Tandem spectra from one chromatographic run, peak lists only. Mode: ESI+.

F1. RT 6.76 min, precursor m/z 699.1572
283.264 999 | 496.330 866 | 233.173 835 | 166.126 522 | 409.271 497 | 380.244 492 | 447.296 466 | 175.128 446 | 679.463 440 | 697.570 430
247.827 425 | 273.190 425 | 302.210 425 | 563.375 415

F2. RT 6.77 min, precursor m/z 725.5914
725.594 999 | 663.454 116 | 723.570 94 | 607.392 67 | 664.462 57 | 722.552 34 | 495.270 34 | 551.327 30 | 309.273 30 | 552.332 30
284.269 29 | 337.104 28 | 411.361 26 | 291.216 26

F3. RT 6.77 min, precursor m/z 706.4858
365.136 999 | 706.486 614 | 283.261 330 | 702.566 164 | 99.073 148 | 175.132 145 | 366.139 143 | 233.171 119 | 703.563 81 | 117.088 74
703.514 74 | 247.826 67 | 284.267 63 | 215.142 61

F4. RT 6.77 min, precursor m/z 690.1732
117.086 999 | 166.127 886 | 108.081 868 | 233.173 753 | 175.129 728 | 227.196 598 | 195.145 582 | 447.293 552 | 137.104 502 | 215.148 367
115.071 339 | 186.125 316 | 87.038 291 | 505.332 291

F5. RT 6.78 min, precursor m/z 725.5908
725.590 999 | 663.456 151 | 723.565 95 | 664.458 88 | 607.389 69 | 115.068 54 | 283.262 54 | 551.324 47 | 233.172 45 | 608.395 38
411.354 31 | 204.147 30 | 455.755 30 | 722.555 29

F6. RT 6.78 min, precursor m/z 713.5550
713.555 999 | 108.080 180 | 175.131 159 | 679.462 140 | 711.571 131 | 505.338 113 | 233.177 112 | 710.146 108 | 389.265 84 | 117.076 75
710.477 72 | 337.096 69 | 585.395 67 | 99.072 66

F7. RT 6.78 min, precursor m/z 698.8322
409.263 999 | 438.289 700 | 117.087 688 | 247.828 682 | 186.120 640 | 467.309 616 | 617.454 562 | 157.100 473 | 305.871 443 | 390.243 443
291.221 431 | 244.165 413 | 99.076 401 | 175.129 401

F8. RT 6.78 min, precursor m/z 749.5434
117.087 999 | 175.127 700 | 233.177 598 | 137.105 525 | 273.182 508 | 227.200 474 | 157.118 465 | 283.263 444 | 456.316 401 | 166.127 393
447.296 389 | 679.464 316 | 542.382 312 | 81.024 273

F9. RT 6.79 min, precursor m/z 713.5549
713.556 999 | 711.579 249 | 175.134 144 | 710.474 118 | 233.170 97 | 323.264 92 | 137.101 78 | 159.132 73 | 710.800 71 | 447.287 70
505.328 69 | 711.796 66 | 115.070 64 | 710.699 64

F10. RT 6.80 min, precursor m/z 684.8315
117.085 999 | 233.172 727 | 175.130 678 | 99.075 489 | 108.080 478 | 115.072 391 | 681.554 336 | 87.038 317 | 137.103 297 | 101.090 249
291.217 231 | 682.557 206 | 366.136 185 | 157.120 171

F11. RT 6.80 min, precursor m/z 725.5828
725.591 999 | 663.457 129 | 664.454 77 | 551.320 63 | 495.276 56 | 607.395 54 | 723.558 50 | 722.565 47 | 383.142 38 | 685.420 38
283.262 36 | 608.397 34 | 117.083 30 | 309.277 29

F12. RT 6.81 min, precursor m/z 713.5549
713.557 999 | 711.601 106 | 99.076 92 | 711.641 71 | 87.037 69 | 711.461 65 | 273.186 57 | 710.572 52 | 711.132 50 | 108.078 45
447.291 44 | 157.117 43 | 679.467 43 | 253.840 42

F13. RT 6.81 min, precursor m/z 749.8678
117.086 999 | 233.171 785 | 108.080 575 | 175.127 518 | 137.104 468 | 166.125 424 | 186.121 401 | 283.262 366 | 505.345 357 | 157.117 348
227.197 308 | 173.114 281 | 737.486 268 | 81.025 250

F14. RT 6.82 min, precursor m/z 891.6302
355.071 999 | 371.099 971 | 887.633 792 | 888.105 763 | 302.207 612 | 117.086 559 | 372.101 481 | 99.075 407 | 244.165 400 | 233.180 369
159.136 359 | 356.070 346 | 888.643 341 | 359.028 333

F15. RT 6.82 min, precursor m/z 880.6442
175.130 999 | 233.174 724 | 137.102 619 | 108.081 558 | 204.152 447 | 115.070 441 | 291.215 394 | 320.234 330 | 117.088 283 | 101.093 240
349.261 225 | 195.147 214 | 157.112 174 | 158.122 172

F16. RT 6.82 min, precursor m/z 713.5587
713.554 999 | 175.129 145 | 711.576 135 | 186.124 114 | 108.081 86 | 117.087 75 | 679.456 67 | 563.386 65 | 166.126 61 | 207.147 60
233.176 60 | 506.337 60 | 711.140 56 | 711.463 54

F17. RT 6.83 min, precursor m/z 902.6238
902.622 999 | 900.164 119 | 900.635 85 | 900.676 80 | 853.599 57 | 899.139 54 | 244.169 52 | 505.333 52 | 898.697 50 | 291.062 49
293.204 49 | 561.346 45 | 900.964 45 | 796.559 42

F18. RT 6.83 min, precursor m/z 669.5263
669.528 999 | 365.135 146 | 667.557 82 | 507.328 51 | 295.197 50 | 117.085 47 | 176.119 47 | 373.242 44 | 253.852 42 | 311.231 42
355.068 41 | 325.198 40 | 108.079 39 | 211.222 39

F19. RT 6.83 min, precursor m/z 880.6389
175.130 999 | 117.087 994 | 233.173 994 | 291.218 783 | 204.153 476 | 101.092 436 | 157.119 401 | 166.122 400 | 262.194 397 | 99.074 309
115.070 261 | 137.102 256 | 195.146 251 | 320.240 237

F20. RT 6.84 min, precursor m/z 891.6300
888.105 999 | 215.143 722 | 331.226 688 | 117.086 629 | 302.208 567 | 888.596 529 | 175.129 484 | 563.378 477 | 157.100 453 | 115.069 422
505.337 422 | 887.619 422 | 299.060 408 | 737.496 408

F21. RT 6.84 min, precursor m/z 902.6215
902.620 999 | 900.647 138 | 900.149 130 | 186.119 72 | 563.376 43 | 233.178 39 | 244.158 37 | 166.120 35 | 679.465 35 | 795.543 33
418.293 32 | 899.649 32 | 222.132 30 | 621.429 30

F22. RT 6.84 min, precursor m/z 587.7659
117.086 999 | 108.081 865 | 175.127 661 | 586.048 467 | 115.070 347 | 233.171 266 | 137.101 254 | 291.214 206 | 99.075 194 | 166.124 160
100.081 108 | 77.054 96 | 367.273 96 | 415.231 93

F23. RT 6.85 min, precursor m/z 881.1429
175.131 999 | 233.174 775 | 117.087 755 | 291.216 637 | 262.194 392 | 108.081 380 | 157.118 317 | 115.070 307 | 137.103 297 | 204.152 297
166.126 281 | 101.090 261 | 425.312 241 | 320.235 222

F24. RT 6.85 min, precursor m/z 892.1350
117.085 999 | 302.207 906 | 215.141 873 | 331.224 771 | 244.166 755 | 888.094 689 | 888.595 689 | 447.295 650 | 273.185 620 | 186.123 582
157.118 533 | 621.421 516 | 101.090 513 | 175.128 513

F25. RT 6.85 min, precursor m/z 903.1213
903.123 999 | 901.620 198 | 900.142 85 | 900.647 69 | 795.547 52 | 244.163 34 | 175.131 32 | 621.423 30 | 901.144 30 | 563.376 28
233.170 25 | 273.184 25 | 215.135 24 | 117.084 23

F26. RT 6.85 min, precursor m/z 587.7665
175.130 999 | 108.080 679 | 117.087 647 | 115.069 538 | 233.173 475 | 137.102 364 | 586.050 318 | 558.014 283 | 157.118 272 | 166.126 252
425.311 252 | 204.152 249 | 87.037 235 | 99.073 163

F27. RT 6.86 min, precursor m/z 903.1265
903.127 999 | 901.618 260 | 900.144 125 | 900.642 74 | 901.150 39 | 273.187 38 | 679.463 37 | 302.205 33 | 737.497 31 | 795.560 28
447.293 27 | 563.376 26 | 621.435 26 | 175.130 24

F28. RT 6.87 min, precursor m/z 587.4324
117.086 999 | 108.081 774 | 175.129 548 | 166.125 408 | 137.101 317 | 233.172 307 | 157.119 269 | 99.075 263 | 291.219 246 | 87.036 216
115.069 199 | 558.008 197 | 309.229 167 | 367.268 163

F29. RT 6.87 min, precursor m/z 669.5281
669.529 999 | 365.136 92 | 325.202 83 | 666.643 65 | 667.538 55 | 553.330 50 | 109.098 47 | 196.128 43 | 666.228 43 | 667.512 43
215.150 41 | 384.995 41 | 273.198 40 | 366.143 40

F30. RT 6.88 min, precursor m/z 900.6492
900.637 999 | 99.075 555 | 505.332 545 | 389.233 449 | 186.119 438 | 476.340 401 | 677.447 395 | 737.491 363 | 175.131 358 | 621.416 358
117.086 347 | 853.592 342 | 233.170 337 | 897.657 305

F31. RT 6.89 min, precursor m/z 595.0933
117.086 999 | 108.079 726 | 215.150 510 | 137.103 462 | 175.129 450 | 195.146 359 | 81.024 338 | 233.174 336 | 99.074 318 | 166.127 254
157.098 233 | 204.146 209 | 206.141 203 | 186.116 187

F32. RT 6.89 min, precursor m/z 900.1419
900.131 999 | 447.287 574 | 175.125 566 | 621.409 418 | 233.171 359 | 737.501 308 | 186.121 285 | 505.329 242 | 135.100 215 | 371.238 207
387.238 207 | 795.542 207 | 448.312 199 | 157.117 195

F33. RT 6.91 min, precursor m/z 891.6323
273.186 999 | 244.165 877 | 215.143 868 | 302.207 853 | 331.230 814 | 175.130 795 | 117.086 730 | 186.120 698 | 233.171 642 | 563.376 538
621.421 511 | 795.544 501 | 505.337 495 | 737.502 462

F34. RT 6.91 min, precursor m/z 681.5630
365.135 999 | 337.104 397 | 681.566 351 | 366.140 191 | 338.105 98 | 175.131 96 | 117.086 70 | 99.075 66 | 233.173 59 | 108.081 57
204.151 42 | 367.140 38 | 166.123 33 | 195.144 33

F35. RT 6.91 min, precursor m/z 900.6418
900.649 999 | 186.122 513 | 505.329 380 | 679.458 317 | 117.086 271 | 447.290 248 | 621.417 248 | 737.488 238 | 115.067 225 | 563.383 222
360.245 215 | 233.179 212 | 157.096 208 | 331.211 208

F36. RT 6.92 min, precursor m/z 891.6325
244.165 999 | 273.186 921 | 215.143 836 | 302.204 683 | 117.086 658 | 186.120 622 | 175.129 589 | 233.171 511 | 621.419 502 | 679.461 494
331.230 488 | 795.548 447 | 157.118 438 | 737.505 436

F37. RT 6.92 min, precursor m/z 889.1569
244.164 999 | 117.087 753 | 186.122 739 | 273.187 730 | 233.173 728 | 175.132 692 | 621.414 604 | 737.503 574 | 563.380 546 | 679.460 504
331.229 497 | 157.100 490 | 447.294 477 | 215.141 471

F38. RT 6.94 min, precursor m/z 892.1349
273.185 999 | 244.165 830 | 186.121 800 | 215.143 699 | 302.206 614 | 117.086 569 | 737.505 568 | 331.227 505 | 175.129 457 | 679.463 406
157.101 387 | 447.295 383 | 389.265 377 | 563.380 355

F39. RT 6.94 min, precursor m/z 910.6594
233.172 999 | 175.128 668 | 262.193 638 | 291.214 585 | 232.112 421 | 117.085 418 | 909.108 394 | 99.077 368 | 320.241 328 | 166.125 274
137.103 257 | 234.176 250 | 204.154 217 | 408.305 207

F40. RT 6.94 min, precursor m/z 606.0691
227.201 999 | 213.119 470 | 175.132 398 | 194.102 298 | 174.074 250 | 117.086 222 | 203.097 197 | 415.248 185 | 161.077 182 | 386.225 182
319.187 179 | 310.317 175 | 271.157 166 | 293.130 166

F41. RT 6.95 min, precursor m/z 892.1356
273.185 999 | 186.121 841 | 244.163 829 | 215.143 760 | 302.208 645 | 175.129 641 | 117.086 614 | 331.229 605 | 795.543 463 | 679.461 458
563.382 435 | 157.118 414 | 389.259 404 | 233.174 373

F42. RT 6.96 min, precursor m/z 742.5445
117.087 999 | 175.131 639 | 233.175 509 | 108.081 500 | 137.101 441 | 115.071 280 | 204.147 258 | 166.120 216 | 99.071 208 | 291.213 170
309.275 155 | 159.136 144 | 262.194 133 | 433.293 133

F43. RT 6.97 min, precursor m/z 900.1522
738.500 999 | 505.331 828 | 795.554 783 | 679.455 738 | 186.125 648 | 737.496 648 | 215.147 621 | 99.076 603 | 448.295 585 | 447.304 522
564.370 495 | 101.090 450 | 389.253 450 | 853.580 450

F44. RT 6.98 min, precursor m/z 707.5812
365.137 999 | 707.581 425 | 366.139 391 | 117.086 189 | 166.124 148 | 283.262 125 | 108.081 124 | 175.132 108 | 137.103 93 | 115.070 90
233.175 86 | 262.190 81 | 97.059 76 | 157.114 69

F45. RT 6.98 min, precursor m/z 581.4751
581.473 999 | 579.496 216 | 579.543 84 | 270.318 76 | 578.667 76 | 411.359 68 | 558.019 68 | 141.956 66 | 300.257 62 | 579.666 60
118.094 58 | 514.562 58 | 211.088 54 | 505.420 52

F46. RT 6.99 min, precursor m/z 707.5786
365.136 999 | 707.580 622 | 366.139 252 | 117.084 166 | 233.172 78 | 175.127 76 | 291.214 71 | 108.082 63 | 215.144 61 | 231.159 61
227.211 52 | 195.149 49 | 115.067 48 | 389.269 47

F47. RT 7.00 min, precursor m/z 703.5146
365.135 999 | 117.087 338 | 366.134 280 | 175.129 248 | 137.102 172 | 195.147 159 | 115.070 148 | 101.088 146 | 233.173 133 | 309.279 125
438.282 116 | 291.214 114 | 262.192 101 | 118.091 92

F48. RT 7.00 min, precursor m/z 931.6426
931.646 999 | 679.474 191 | 595.167 164 | 929.150 152 | 389.254 146 | 331.247 106 | 364.911 100 | 409.266 100 | 292.858 97 | 419.299 97
547.407 97 | 329.194 94 | 117.091 91 | 87.041 85

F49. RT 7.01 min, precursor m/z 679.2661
365.136 999 | 337.103 378 | 366.139 236 | 338.107 138 | 283.261 82 | 367.145 34

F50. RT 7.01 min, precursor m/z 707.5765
365.134 999 | 707.582 650 | 175.130 259 | 366.138 245 | 137.102 169 | 115.068 160 | 117.086 154 | 101.093 92 | 233.165 91 | 108.081 66
302.208 64 | 87.037 61 | 283.263 60 | 215.146 57

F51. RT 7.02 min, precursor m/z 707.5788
365.135 999 | 707.581 839 | 366.137 350 | 117.086 254 | 108.081 193 | 233.174 183 | 175.131 137 | 115.069 111 | 195.800 79 | 291.214 78
137.103 77 | 166.123 65 | 101.089 63 | 367.144 51

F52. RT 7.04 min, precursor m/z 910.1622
117.085 999 | 175.130 932 | 233.172 864 | 291.215 644 | 262.194 438 | 115.069 409 | 108.081 341 | 87.035 321 | 349.254 314 | 137.102 305
99.075 281 | 320.234 249 | 204.150 209 | 157.124 195

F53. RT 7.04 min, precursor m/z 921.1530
917.121 999 | 273.186 660 | 186.122 595 | 244.166 490 | 917.623 460 | 563.378 437 | 215.143 391 | 175.130 375 | 157.122 371 | 621.417 358
679.459 342 | 291.215 339 | 916.620 329 | 619.403 322

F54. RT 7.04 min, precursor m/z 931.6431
931.642 999 | 929.671 119 | 99.075 101 | 928.658 77 | 447.290 64 | 929.154 64 | 157.118 64 | 262.196 63 | 679.449 53 | 922.690 47
505.336 42 | 928.158 42 | 927.669 41 | 389.258 38

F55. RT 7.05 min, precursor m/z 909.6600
117.086 999 | 175.129 969 | 233.175 960 | 262.194 729 | 291.213 697 | 157.118 672 | 99.076 570 | 166.124 416 | 115.068 404 | 137.102 357
108.081 340 | 204.151 284 | 320.237 254 | 101.090 245

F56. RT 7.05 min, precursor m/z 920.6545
917.127 999 | 233.174 909 | 117.086 771 | 215.141 717 | 175.133 636 | 916.628 581 | 186.123 575 | 101.088 556 | 302.211 440 | 505.343 421
917.616 418 | 243.156 398 | 679.458 392 | 235.154 363

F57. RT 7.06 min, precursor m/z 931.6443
931.642 999 | 930.137 118 | 929.664 81 | 117.088 63 | 929.166 47 | 159.134 46 | 737.491 46 | 233.175 45 | 214.147 42 | 447.291 39
679.456 39 | 928.159 39 | 186.120 37 | 243.154 37

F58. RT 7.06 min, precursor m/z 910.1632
233.173 999 | 117.087 938 | 175.129 936 | 291.213 854 | 204.150 496 | 262.195 445 | 157.117 395 | 108.080 380 | 115.070 338 | 137.104 333
159.133 315 | 320.238 285 | 99.075 245 | 87.038 233

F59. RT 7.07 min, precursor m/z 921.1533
157.119 999 | 244.164 999 | 917.121 999 | 233.172 772 | 621.420 647 | 505.332 628 | 273.184 618 | 175.131 599 | 302.204 535 | 679.460 528
917.621 525 | 447.293 455 | 115.071 451 | 101.091 442

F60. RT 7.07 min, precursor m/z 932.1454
932.147 999 | 930.634 212 | 929.665 167 | 929.162 89 | 930.176 55 | 447.293 47 | 244.165 43 | 929.221 37 | 928.166 33 | 233.178 30
621.424 28 | 87.039 27 | 215.143 27 | 206.134 26

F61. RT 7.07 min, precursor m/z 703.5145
365.136 999 | 117.084 536 | 108.080 337 | 137.102 337 | 175.130 337 | 233.172 303 | 115.070 186 | 366.136 170 | 176.141 149 | 118.091 110
291.215 110 | 234.173 106 | 87.038 105 | 166.125 105

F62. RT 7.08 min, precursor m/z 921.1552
244.162 999 | 215.143 979 | 175.128 947 | 117.088 916 | 186.122 912 | 273.188 787 | 302.206 741 | 917.119 662 | 563.379 597 | 233.172 590
331.226 580 | 737.502 564 | 157.117 537 | 447.292 494

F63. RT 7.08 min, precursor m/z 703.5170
365.134 999 | 117.087 695 | 108.080 379 | 175.129 325 | 233.173 214 | 166.127 209 | 407.297 195 | 137.103 187 | 173.114 175 | 291.214 158
87.037 153 | 99.076 141 | 195.144 111 | 309.277 106

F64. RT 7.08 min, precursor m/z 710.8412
365.134 999 | 707.579 825 | 708.585 502 | 366.141 399 | 117.085 212 | 108.081 204 | 253.847 123 | 186.121 105 | 175.130 98 | 195.147 88
259.852 88 | 99.075 80 | 367.142 78 | 273.186 75

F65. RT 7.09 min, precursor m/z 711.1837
365.133 999 | 707.585 719 | 708.587 532 | 366.139 381 | 186.120 301 | 175.131 256 | 117.085 215 | 166.126 163 | 108.082 146 | 291.213 138
195.146 135 | 709.620 122 | 340.749 120 | 708.511 114

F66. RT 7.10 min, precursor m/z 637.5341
637.539 999 | 337.102 113 | 99.074 60 | 634.087 60 | 325.198 57 | 621.415 56 | 634.406 47 | 635.526 47 | 175.086 46 | 217.105 43
157.097 41 | 622.424 40 | 137.102 38 | 603.412 36

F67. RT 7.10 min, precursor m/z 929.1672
929.170 999 | 679.457 268 | 621.414 235 | 215.152 224 | 447.289 224 | 175.131 209 | 264.176 190 | 796.552 183 | 911.634 175 | 355.072 168
563.371 168 | 737.492 168 | 387.240 164 | 389.253 160

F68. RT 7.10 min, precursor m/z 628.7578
628.764 999 | 625.504 323 | 175.125 231 | 233.110 217 | 99.076 179 | 357.200 179 | 117.087 168 | 118.093 168 | 625.026 156 | 232.113 147
137.102 144 | 209.027 130 | 386.728 127 | 471.307 124

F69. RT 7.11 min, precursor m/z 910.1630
233.172 999 | 175.130 987 | 117.087 913 | 291.214 655 | 262.194 505 | 204.152 489 | 115.069 450 | 99.075 430 | 137.102 415 | 157.119 351
108.080 329 | 101.091 324 | 320.236 318 | 166.125 302

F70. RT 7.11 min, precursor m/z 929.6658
929.673 999 | 447.296 566 | 737.505 488 | 679.462 459 | 795.545 386 | 563.377 272 | 331.226 264 | 176.132 217 | 853.593 217 | 389.265 213
621.415 213 | 99.075 206 | 302.208 198 | 619.403 187

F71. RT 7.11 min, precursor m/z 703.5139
365.135 999 | 175.130 671 | 117.085 654 | 137.104 367 | 108.081 345 | 233.174 308 | 291.218 230 | 115.071 199 | 87.037 168 | 309.279 163
118.090 145 | 99.079 135 | 349.256 126 | 195.147 118

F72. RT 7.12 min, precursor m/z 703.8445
365.135 999 | 117.085 790 | 108.081 605 | 175.129 602 | 233.172 357 | 137.102 349 | 157.119 208 | 87.038 200 | 166.122 191 | 309.275 145
99.075 139 | 195.142 117 | 367.269 116 | 366.142 114

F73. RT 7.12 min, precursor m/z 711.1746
365.138 999 | 708.581 755 | 707.576 638 | 366.137 431 | 505.335 324 | 233.173 254 | 108.080 240 | 117.085 238 | 709.585 236 | 101.089 165
81.025 149 | 175.129 147 | 621.438 135 | 447.289 133

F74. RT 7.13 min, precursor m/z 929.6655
929.663 999 | 679.460 420 | 796.545 309 | 621.424 301 | 157.115 256 | 175.132 228 | 302.206 220 | 215.143 214 | 505.346 214 | 389.261 200
795.533 189 | 186.118 173 | 735.485 173 | 926.190 161

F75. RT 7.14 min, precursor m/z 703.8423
365.134 999 | 117.086 734 | 175.130 512 | 233.171 256 | 137.102 212 | 115.070 209 | 108.080 188 | 166.124 155 | 99.077 123 | 157.122 115
366.143 113 | 367.269 110 | 349.255 95 | 291.213 91

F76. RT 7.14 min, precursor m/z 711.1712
365.133 999 | 366.138 651 | 707.583 580 | 166.123 400 | 117.087 346 | 115.071 270 | 175.130 264 | 233.173 209 | 367.146 203 | 708.565 197
137.100 172 | 81.025 168 | 108.078 163 | 186.120 153

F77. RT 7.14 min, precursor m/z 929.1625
929.161 999 | 795.545 290 | 233.171 264 | 679.463 228 | 737.494 226 | 621.413 190 | 117.089 180 | 215.142 166 | 563.379 161 | 159.138 132
853.578 130 | 927.184 120 | 796.552 118 | 157.121 110

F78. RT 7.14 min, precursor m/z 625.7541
622.029 999 | 623.031 679 | 624.033 103 | 540.005 65 | 477.989 35

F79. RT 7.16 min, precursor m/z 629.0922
629.096 999 | 175.129 168 | 117.084 146 | 625.513 133 | 157.116 125 | 621.418 122 | 380.242 117 | 261.136 106 | 291.218 100 | 447.289 96
203.092 92 | 213.114 88 | 262.131 82 | 273.184 76

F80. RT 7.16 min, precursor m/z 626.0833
623.032 999 | 622.028 170 | 624.034 160

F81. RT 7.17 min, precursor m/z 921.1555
244.163 999 | 273.185 954 | 186.121 909 | 175.130 862 | 302.207 830 | 117.086 825 | 233.173 789 | 621.418 737 | 563.378 702 | 447.293 654
795.546 641 | 215.144 640 | 331.228 624 | 679.462 611

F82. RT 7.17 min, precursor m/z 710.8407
365.136 999 | 707.572 457 | 366.136 440 | 117.088 426 | 273.189 283 | 175.130 225 | 108.080 222 | 115.071 192 | 233.173 183 | 708.575 180
137.100 179 | 291.216 172 | 505.334 116 | 157.114 112

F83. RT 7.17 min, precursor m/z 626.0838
623.032 999 | 624.031 184 | 622.029 168

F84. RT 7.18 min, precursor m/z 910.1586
175.129 999 | 291.215 879 | 233.172 830 | 117.086 622 | 157.118 618 | 137.104 513 | 101.090 382 | 204.150 344 | 108.080 331 | 159.134 270
262.195 266 | 320.235 213 | 166.124 196 | 407.298 191

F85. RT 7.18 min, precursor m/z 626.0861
623.032 999 | 624.034 171 | 622.029 163 | 541.009 43

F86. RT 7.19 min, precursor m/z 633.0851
629.423 999 | 633.078 697 | 629.759 608 | 137.102 367 | 166.124 325 | 117.084 316 | 621.394 264 | 193.775 236 | 259.850 212 | 621.433 203
175.128 198 | 630.441 193 | 283.273 174 | 598.315 170

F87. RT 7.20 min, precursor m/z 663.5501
663.555 999 | 111.096 62 | 551.320 61 | 646.578 56 | 282.282 54 | 365.137 54 | 381.888 53 | 310.282 51 | 154.083 50 | 126.059 46
517.684 46 | 571.377 46 | 123.105 43 | 300.167 42

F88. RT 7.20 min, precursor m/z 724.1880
663.446 999 | 664.466 707 | 551.331 655 | 444.264 616 | 117.085 564 | 607.386 493 | 291.213 460 | 483.365 409 | 495.265 396 | 305.871 383
233.171 370 | 174.067 350 | 195.144 324 | 233.128 324

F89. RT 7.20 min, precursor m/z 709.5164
365.135 999 | 366.138 256 | 175.130 201 | 707.582 154 | 137.102 151 | 117.088 130 | 108.080 103 | 215.149 94 | 166.123 87 | 233.173 87
505.338 86 | 186.118 85 | 447.287 72 | 87.038 71

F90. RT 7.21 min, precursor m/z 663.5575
663.557 999 | 607.384 98 | 383.134 69 | 495.269 65 | 262.255 45 | 271.160 45 | 440.198 45 | 202.106 44 | 117.081 42 | 313.980 42
637.950 42 | 310.287 41 | 298.273 38 | 183.093 37

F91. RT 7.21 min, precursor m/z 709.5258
365.135 999 | 117.088 279 | 175.129 229 | 366.139 222 | 166.126 159 | 707.578 158 | 157.120 86 | 233.173 85 | 108.081 79 | 137.101 68
81.024 67 | 87.036 65 | 186.117 59 | 195.143 56

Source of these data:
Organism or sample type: Homo sapiens
Mass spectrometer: maXis
This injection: material: skin; clinical group: healthy
Title: DrugMetabolism
MassIVE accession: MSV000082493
